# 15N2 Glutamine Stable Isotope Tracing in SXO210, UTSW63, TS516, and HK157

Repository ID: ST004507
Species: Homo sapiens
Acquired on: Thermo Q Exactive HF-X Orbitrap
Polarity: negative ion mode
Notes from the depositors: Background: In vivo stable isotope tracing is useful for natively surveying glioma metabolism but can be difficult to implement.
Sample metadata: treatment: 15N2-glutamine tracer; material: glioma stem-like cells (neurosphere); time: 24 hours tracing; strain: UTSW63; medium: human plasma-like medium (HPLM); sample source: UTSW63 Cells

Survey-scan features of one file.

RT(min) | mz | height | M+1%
8.41 | 115.003 | 2.0e5 | -
8.41 | 236.015 | 1.4e5 | -
8.41 | 224.846 | 6.7e4 | -
8.41 | 337.898 | 5.6e4 | -
8.41 | 189.989 | 4.8e4 | -
8.41 | 380.905 | 4.6e4 | -
8.43 | 429.058 | 3.6e5 | 11
8.43 | 134.046 | 1.6e5 | -
8.43 | 163.061 | 1.2e5 | -
8.43 | 176.010 | 9.2e4 | -
8.43 | 451.040 | 7.1e4 | -
8.43 | 260.918 | 4.5e4 | -
8.43 | 251.070 | 4.3e4 | -
8.45 | 340.924 | 1.7e5 | 19
8.45 | 433.015 | 9.6e4 | -
8.45 | 144.975 | 7.2e4 | -
8.45 | 155.947 | 6.0e4 | -
8.45 | 233.924 | 5.8e4 | -
8.45 | 362.906 | 5.4e4 | -
8.45 | 156.944 | 4.5e4 | -
8.45 | 275.935 | 3.6e4 | -
8.47 | 164.011 | 6.0e5 | 12
8.47 | 351.012 | 5.6e5 | 13
8.47 | 448.989 | 1.0e5 | -
8.47 | 291.083 | 9.9e4 | -
8.47 | 218.067 | 6.5e4 | -
8.47 | 280.957 | 6.0e4 | -
8.47 | 333.023 | 5.9e4 | -
8.47 | 288.909 | 5.5e4 | -
8.47 | 335.902 | 5.1e4 | -
8.47 | 174.962 | 4.0e4 | -
8.47 | 538.860 | 3.9e4 | -
8.47 | 233.978 | 3.6e4 | -
8.49 | 210.931 | 3.5e5 | -
8.49 | 366.986 | 2.7e5 | 12
8.49 | 313.052 | 1.2e5 | -
8.49 | 346.993 | 1.2e5 | -
8.49 | 236.918 | 8.7e4 | -
8.49 | 169.056 | 8.5e4 | -
8.49 | 169.030 | 5.5e4 | -
8.49 | 274.104 | 5.4e4 | -
8.49 | 313.931 | 5.3e4 | -
8.49 | 198.002 | 5.0e4 | -
8.49 | 117.002 | 4.8e4 | -
8.49 | 418.901 | 4.7e4 | -
8.49 | 159.015 | 3.4e4 | -
8.49 | 530.992 | 3.2e4 | -
8.50 | 232.924 | 2.9e5 | -
8.50 | 232.979 | 2.1e5 | -
8.50 | 174.954 | 1.6e5 | -
8.50 | 215.067 | 1.5e5 | -
8.50 | 286.912 | 1.1e5 | -
8.50 | 259.920 | 6.7e4 | -
8.50 | 286.916 | 6.7e4 | -
8.50 | 278.929 | 5.1e4 | -
8.50 | 286.973 | 4.9e4 | -
8.50 | 292.891 | 4.8e4 | -
8.50 | 338.895 | 4.5e4 | -
8.50 | 137.981 | 4.5e4 | -
8.50 | 132.946 | 3.9e4 | -
8.50 | 234.921 | 3.5e4 | -
8.52 | 154.947 | 6.1e5 | -
8.52 | 173.957 | 2.7e5 | -
8.52 | 116.972 | 2.2e5 | -
8.52 | 209.934 | 9.5e4 | -
8.52 | 204.913 | 9.5e4 | -
8.52 | 254.961 | 6.9e4 | -
8.52 | 344.005 | 6.3e4 | -
8.52 | 318.921 | 5.5e4 | -
8.52 | 96.960 | 4.9e4 | -
8.52 | 339.927 | 4.9e4 | -
8.52 | 335.035 | 4.1e4 | -
8.52 | 360.932 | 3.8e4 | -
8.54 | 302.947 | 7.5e4 | -
8.54 | 440.883 | 4.4e4 | -
8.54 | 146.966 | 4.1e4 | -
8.54 | 101.042 | 3.9e4 | -
8.54 | 280.903 | 3.7e4 | -
8.54 | 384.893 | 3.4e4 | -
8.54 | 238.994 | 3.2e4 | -
8.56 | 179.014 | 1.6e5 | -
8.56 | 168.948 | 5.5e4 | -
8.56 | 200.976 | 3.9e4 | -
8.56 | 172.916 | 3.6e4 | -
8.58 | 144.066 | 8.0e4 | -
8.58 | 217.083 | 7.3e4 | -
8.58 | 170.046 | 5.5e4 | -
8.58 | 85.999 | 3.7e4 | -
8.58 | 143.991 | 3.3e4 | -
8.60 | 145.050 | 3.7e5 | -
8.60 | 357.948 | 6.9e4 | -
8.60 | 149.994 | 5.1e4 | -
8.60 | 199.967 | 3.9e4 | -
8.60 | 213.186 | 3.3e4 | -
8.60 | 301.955 | 3.3e4 | -
8.62 | 222.015 | 5.6e5 | -
8.62 | 303.012 | 2.3e5 | -
8.62 | 261.072 | 1.8e5 | -
8.62 | 300.049 | 1.7e5 | -
8.62 | 191.056 | 1.6e5 | -
8.62 | 237.989 | 1.3e5 | -
8.62 | 326.000 | 1.3e5 | -
8.62 | 197.970 | 1.3e5 | -
8.62 | 304.018 | 1.2e5 | -
8.62 | 281.031 | 8.8e4 | -
8.62 | 99.045 | 8.1e4 | -
8.62 | 243.996 | 7.0e4 | -
8.62 | 275.124 | 6.2e4 | -
8.62 | 279.000 | 5.1e4 | -
8.62 | 243.062 | 4.9e4 | -
8.62 | 78.960 | 4.1e4 | -
8.62 | 351.099 | 4.0e4 | -
8.62 | 403.911 | 3.9e4 | -
8.62 | 78.972 | 3.8e4 | -
8.62 | 239.016 | 3.6e4 | -
8.62 | 439.951 | 3.6e4 | -
8.62 | 408.003 | 3.4e4 | -
8.62 | 492.031 | 3.2e4 | -
8.64 | 217.989 | 2.4e5 | -
8.64 | 295.966 | 1.2e5 | -
8.64 | 161.994 | 8.4e4 | -
8.64 | 318.986 | 8.2e4 | -
8.64 | 96.977 | 6.7e4 | -
8.64 | 320.075 | 6.6e4 | -
8.64 | 265.019 | 6.1e4 | -
8.64 | 114.936 | 5.8e4 | -
8.64 | 423.977 | 5.6e4 | -
8.64 | 259.970 | 5.6e4 | -
8.64 | 321.962 | 4.6e4 | -
8.64 | 337.948 | 3.8e4 | -
8.64 | 224.989 | 3.5e4 | -
8.66 | 253.050 | 1.1e5 | -
8.66 | 319.992 | 7.6e4 | -
8.66 | 139.981 | 6.9e4 | -
8.66 | 118.004 | 4.3e4 | -
8.66 | 94.963 | 4.3e4 | -
8.66 | 213.944 | 3.9e4 | -
8.66 | 211.964 | 3.6e4 | -
8.68 | 333.971 | 1.6e5 | -
8.68 | 341.973 | 1.4e5 | -
8.68 | 362.950 | 4.3e4 | -
8.68 | 289.964 | 4.2e4 | -
8.68 | 130.087 | 4.0e4 | -
8.68 | 238.910 | 3.9e4 | -
8.68 | 133.004 | 3.8e4 | -
8.68 | 135.045 | 3.6e4 | -
8.68 | 93.034 | 3.5e4 | -
8.70 | 116.928 | 1.3e5 | -
8.70 | 315.029 | 6.3e4 | -
8.70 | 237.124 | 4.8e4 | -
8.70 | 73.041 | 3.8e4 | -
8.70 | 169.098 | 3.8e4 | -
8.70 | 87.020 | 3.6e4 | -
8.72 | 136.999 | 5.7e5 | -
8.72 | 221.012 | 1.3e5 | -
8.72 | 183.016 | 1.1e5 | -
8.72 | 125.024 | 1.1e5 | -
8.72 | 119.037 | 5.6e4 | -
8.72 | 101.079 | 4.4e4 | -
8.72 | 145.999 | 3.8e4 | -
8.72 | 300.005 | 3.4e4 | -
8.74 | 261.059 | 1.8e5 | -
8.74 | 314.940 | 1.4e5 | -
8.74 | 134.047 | 1.2e5 | -
8.74 | 182.020 | 9.0e4 | -
8.74 | 205.052 | 8.0e4 | -
8.74 | 366.109 | 6.5e4 | -
8.74 | 359.119 | 6.1e4 | -
8.74 | 478.042 | 5.0e4 | -
8.74 | 97.029 | 4.3e4 | -
8.74 | 185.082 | 4.2e4 | -
8.74 | 284.029 | 4.2e4 | -
8.74 | 157.994 | 4.0e4 | -
8.74 | 155.038 | 3.7e4 | -
8.76 | 361.007 | 3.7e5 | -
8.76 | 367.105 | 2.8e5 | -
8.76 | 282.033 | 2.1e5 | -
8.76 | 171.006 | 1.8e5 | -
8.76 | 360.010 | 1.1e5 | -
8.76 | 316.038 | 1.0e5 | -
8.76 | 95.980 | 9.7e4 | -
8.76 | 411.000 | 8.0e4 | -
8.76 | 517.086 | 7.9e4 | -
8.76 | 269.248 | 4.4e4 | -
8.76 | 421.005 | 4.4e4 | -
8.76 | 94.030 | 4.3e4 | -
8.76 | 137.035 | 4.3e4 | -
8.76 | 355.034 | 4.2e4 | -
8.76 | 215.021 | 3.7e4 | -
8.76 | 211.964 | 3.6e4 | -
8.78 | 395.026 | 1.4e5 | -
8.78 | 179.051 | 8.9e4 | -
8.78 | 653.072 | 5.5e4 | -
8.78 | 78.761 | 5.3e4 | -
8.78 | 437.037 | 4.7e4 | -
8.78 | 159.030 | 4.7e4 | -
8.78 | 88.048 | 3.7e4 | -
8.78 | 392.990 | 3.3e4 | -
8.78 | 113.061 | 3.2e4 | -
8.80 | 293.999 | 1.6e5 | -
8.80 | 271.051 | 1.5e5 | -
8.80 | 278.025 | 1.3e5 | -
8.80 | 337.023 | 1.2e5 | -
8.80 | 116.959 | 6.5e4 | -
8.80 | 168.949 | 5.9e4 | -
8.80 | 331.955 | 5.3e4 | -
8.80 | 212.075 | 5.1e4 | -
8.80 | 259.017 | 4.8e4 | -
8.80 | 239.059 | 4.4e4 | -
8.80 | 101.042 | 3.9e4 | -
8.80 | 321.028 | 3.7e4 | -
8.80 | 286.974 | 3.5e4 | -
8.82 | 196.022 | 2.6e5 | -
8.82 | 115.003 | 2.3e5 | -
8.82 | 156.030 | 2.0e5 | -
8.82 | 175.037 | 1.3e5 | -
8.82 | 211.996 | 8.7e4 | -
8.82 | 315.981 | 7.9e4 | -
8.82 | 412.074 | 6.9e4 | -
8.82 | 182.021 | 6.7e4 | -
8.82 | 137.024 | 4.9e4 | -
8.82 | 397.044 | 4.9e4 | -
8.82 | 315.011 | 4.1e4 | -
8.82 | 586.015 | 3.8e4 | -
8.82 | 427.964 | 3.6e4 | -
8.84 | 114.019 | 4.5e5 | -
8.84 | 112.040 | 2.0e5 | -
8.84 | 131.035 | 1.1e5 | -
8.84 | 343.972 | 5.9e4 | -
8.84 | 169.030 | 5.6e4 | -
8.84 | 187.097 | 4.5e4 | -
8.84 | 185.154 | 4.3e4 | -
8.84 | 213.186 | 4.1e4 | -
8.84 | 197.010 | 4.1e4 | -
8.84 | 112.004 | 3.9e4 | -
8.84 | 373.029 | 3.9e4 | -
8.84 | 173.045 | 3.9e4 | -
8.84 | 410.985 | 3.8e4 | -
8.85 | 174.045 | 3.4e5 | -
8.85 | 192.018 | 2.3e5 | -
8.85 | 315.145 | 1.9e5 | -
8.85 | 329.987 | 1.6e5 | -
8.85 | 205.026 | 1.4e5 | -
8.85 | 224.843 | 1.2e5 | -
8.85 | 120.981 | 1.1e5 | -
8.85 | 421.064 | 1.1e5 | -
8.85 | 78.960 | 9.6e4 | -
8.85 | 443.046 | 9.0e4 | -
8.85 | 78.972 | 8.6e4 | -
8.85 | 315.026 | 7.9e4 | -
8.85 | 335.995 | 7.0e4 | -
8.85 | 121.004 | 6.6e4 | -
8.85 | 243.098 | 5.6e4 | -
8.85 | 502.984 | 4.7e4 | -
8.85 | 300.893 | 4.2e4 | -
8.85 | 126.905 | 3.3e4 | -
8.85 | 570.041 | 3.2e4 | -
8.87 | 247.984 | 2.9e5 | -
8.87 | 323.028 | 2.6e5 | -
8.87 | 273.038 | 2.0e5 | -
8.87 | 288.006 | 1.7e5 | -
8.87 | 314.013 | 1.5e5 | -
8.87 | 315.052 | 1.3e5 | -
8.87 | 261.109 | 1.2e5 | -
8.87 | 351.969 | 1.1e5 | -
8.87 | 311.977 | 9.4e4 | -
8.87 | 367.943 | 7.7e4 | -
8.87 | 96.977 | 6.2e4 | -
8.87 | 78.946 | 6.0e4 | -
8.87 | 112.051 | 5.5e4 | -
8.87 | 413.961 | 5.5e4 | -
8.87 | 309.987 | 5.4e4 | -
8.87 | 411.990 | 4.7e4 | -
8.87 | 223.028 | 4.6e4 | -
8.87 | 289.994 | 4.4e4 | -
8.87 | 116.983 | 3.6e4 | -
8.89 | 445.053 | 6.4e5 | 11
8.89 | 221.060 | 4.3e5 | -
8.89 | 220.000 | 8.6e4 | -
8.89 | 314.002 | 7.1e4 | -
8.89 | 198.958 | 6.7e4 | -
8.89 | 467.035 | 5.7e4 | -
8.89 | 839.093 | 5.7e4 | -
8.89 | 171.031 | 4.5e4 | -
8.89 | 267.027 | 4.5e4 | -
8.89 | 605.791 | 3.6e4 | -
8.89 | 269.212 | 3.2e4 | -
8.91 | 341.999 | 1.3e5 | -
8.91 | 322.044 | 1.3e5 | -
8.91 | 323.037 | 6.6e4 | -
8.91 | 606.350 | 6.4e4 | -
8.91 | 243.042 | 5.5e4 | -
8.91 | 86.000 | 4.4e4 | -
8.93 | 265.148 | 2.4e5 | -
8.93 | 613.140 | 2.2e5 | -
8.93 | 374.978 | 1.7e5 | -
8.93 | 376.975 | 1.1e5 | -
8.93 | 102.064 | 1.1e5 | -
8.93 | 390.953 | 9.7e4 | -
8.93 | 190.036 | 5.8e4 | -
8.93 | 563.068 | 5.7e4 | -
8.93 | 117.002 | 4.8e4 | -
8.93 | 379.136 | 4.4e4 | -
8.93 | 247.093 | 4.4e4 | -
8.93 | 308.072 | 4.1e4 | -
8.93 | 684.051 | 3.8e4 | -
8.93 | 241.039 | 3.6e4 | -
8.93 | 300.005 | 3.5e4 | -
8.93 | 277.184 | 3.4e4 | -
8.95 | 356.992 | 5.2e5 | 11
8.95 | 666.012 | 2.1e5 | 20
8.95 | 605.801 | 8.5e4 | -
8.95 | 710.047 | 8.2e4 | -
8.95 | 170.997 | 8.0e4 | -
8.95 | 392.950 | 7.7e4 | -
8.95 | 378.974 | 7.2e4 | -
8.95 | 494.047 | 6.3e4 | -
8.95 | 681.987 | 6.2e4 | -
8.95 | 272.089 | 4.7e4 | -
8.95 | 394.948 | 3.9e4 | -
8.95 | 237.124 | 3.8e4 | -
8.95 | 135.045 | 3.5e4 | -
8.95 | 304.061 | 3.4e4 | -
8.97 | 261.073 | 5.4e5 | 11
8.97 | 644.030 | 4.5e5 | 22
8.97 | 246.968 | 4.1e5 | -
8.97 | 650.038 | 2.4e5 | 16
8.97 | 325.184 | 1.8e5 | 21
8.97 | 139.007 | 9.9e4 | -
8.97 | 228.957 | 9.2e4 | -
8.97 | 748.016 | 5.9e4 | -
8.97 | 237.091 | 4.7e4 | -
8.97 | 763.989 | 3.6e4 | -
8.99 | 324.945 | 4.2e5 | -
8.99 | 336.898 | 2.1e5 | 26
8.99 | 174.947 | 1.0e5 | -
8.99 | 636.043 | 7.7e4 | -
8.99 | 351.997 | 7.6e4 | -
8.99 | 411.948 | 7.1e4 | -
8.99 | 297.153 | 6.7e4 | -
8.99 | 332.974 | 6.5e4 | -
8.99 | 315.960 | 6.3e4 | -
8.99 | 259.920 | 5.9e4 | -
8.99 | 402.923 | 5.8e4 | -
8.99 | 289.964 | 5.1e4 | -
8.99 | 382.550 | 4.1e4 | -
8.99 | 237.983 | 3.7e4 | -
8.99 | 157.062 | 3.5e4 | -
8.99 | 239.059 | 3.5e4 | -
8.99 | 139.015 | 3.2e4 | -
9.01 | 369.983 | 2.8e5 | -
9.01 | 333.971 | 2.3e5 | -
9.01 | 385.957 | 1.7e5 | -
9.01 | 311.168 | 1.3e5 | 25
9.01 | 208.065 | 1.1e5 | -
9.01 | 335.902 | 6.5e4 | -
9.01 | 687.994 | 6.1e4 | -
9.01 | 380.905 | 5.0e4 | -
9.01 | 425.949 | 4.5e4 | -
9.01 | 282.038 | 4.4e4 | -
9.01 | 339.200 | 3.9e4 | -
9.01 | 467.959 | 3.8e4 | -
9.01 | 234.062 | 3.6e4 | -
9.03 | 347.003 | 1.8e5 | -
9.03 | 348.998 | 6.5e4 | -
9.03 | 451.986 | 4.8e4 | -
9.03 | 368.985 | 4.0e4 | -
9.03 | 219.062 | 4.0e4 | -
9.03 | 138.987 | 3.6e4 | -
9.03 | 409.975 | 3.4e4 | -
9.05 | 126.019 | 5.0e4 | -
9.05 | 165.059 | 3.8e4 | -
9.05 | 177.040 | 3.3e4 | -
9.07 | 189.051 | 1.8e5 | -
9.07 | 251.003 | 1.2e5 | -
9.07 | 328.980 | 1.0e5 | -
9.07 | 119.011 | 4.2e4 | -
9.09 | 129.019 | 2.7e5 | -
9.09 | 133.014 | 1.3e5 | -
9.11 | 229.012 | 4.5e4 | -
9.11 | 140.986 | 4.2e4 | -
9.11 | 154.062 | 4.1e4 | -
9.13 | 280.957 | 5.7e4 | -
9.13 | 144.030 | 3.2e4 | -
9.15 | 175.940 | 4.0e4 | -
9.15 | 94.982 | 3.7e4 | -
9.15 | 276.943 | 3.5e4 | -
9.17 | 259.022 | 6.0e5 | 7
9.17 | 154.026 | 5.1e5 | -
9.17 | 339.927 | 5.8e4 | -
9.17 | 341.025 | 5.0e4 | -
9.17 | 114.056 | 3.5e4 | -
9.17 | 448.989 | 3.3e4 | -
9.19 | 155.009 | 1.1e5 | -
9.20 | 242.051 | 5.6e4 | -
9.20 | 146.966 | 4.7e4 | -
9.20 | 72.009 | 3.9e4 | -
9.22 | 426.022 | 8.7e4 | -
9.22 | 132.982 | 3.9e4 | -
9.24 | 76.970 | 2.0e5 | -
